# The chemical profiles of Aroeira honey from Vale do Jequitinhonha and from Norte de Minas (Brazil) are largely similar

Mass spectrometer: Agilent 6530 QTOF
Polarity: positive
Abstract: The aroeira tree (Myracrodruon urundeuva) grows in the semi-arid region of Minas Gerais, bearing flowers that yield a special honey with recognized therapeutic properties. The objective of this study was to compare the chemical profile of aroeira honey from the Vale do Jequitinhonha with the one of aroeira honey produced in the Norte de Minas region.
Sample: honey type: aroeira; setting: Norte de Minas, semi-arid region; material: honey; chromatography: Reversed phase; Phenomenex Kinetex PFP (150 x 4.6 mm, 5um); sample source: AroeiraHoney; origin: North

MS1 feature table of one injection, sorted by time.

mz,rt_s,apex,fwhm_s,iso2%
281.175,719,1.3e3,11,-
397.140,719,1.2e3,5,-
164.108,719,1.2e3,4,-
207.102,719,1.1e3,10,-
186.147,719,1.1e3,5,-
394.300,719,9.8e2,11,-
149.059,720,2.5e3,17,-
159.083,720,1.9e3,15,-
352.099,720,1.4e3,17,-
163.074,720,1.3e3,14,-
341.142,720,1.2e3,5,-
143.061,720,1.2e3,8,-
325.269,720,1.2e3,9,-
924.008,720,1.1e3,7,-
381.083,720,9.5e2,9,-
450.245,720,3.0e3,4,-
273.178,720,1.6e3,13,-
179.072,720,1.4e3,14,-
123.117,720,1.3e3,14,-
235.168,720,1.3e3,5,-
368.164,720,1.1e3,3,-
136.110,720,1.1e3,5,-
367.165,721,3.3e3,5,-
313.126,721,2.3e3,5,-
279.157,721,1.8e3,10,-
170.154,721,1.6e3,5,-
158.190,721,1.3e3,6,-
265.144,721,1.1e3,4,-
325.161,721,1.0e3,5,-
144.101,721,1.0e3,12,-
261.104,721,9.6e2,4,-
118.919,721,3.3e3,39,-
282.185,721,2.2e3,6,-
353.242,721,2.2e3,5,-
207.140,721,1.9e3,4,-
287.147,721,1.7e3,3,-
109.074,721,1.7e3,7,-
317.122,721,1.6e3,5,-
120.082,721,1.6e3,5,-
363.111,721,1.5e3,13,-
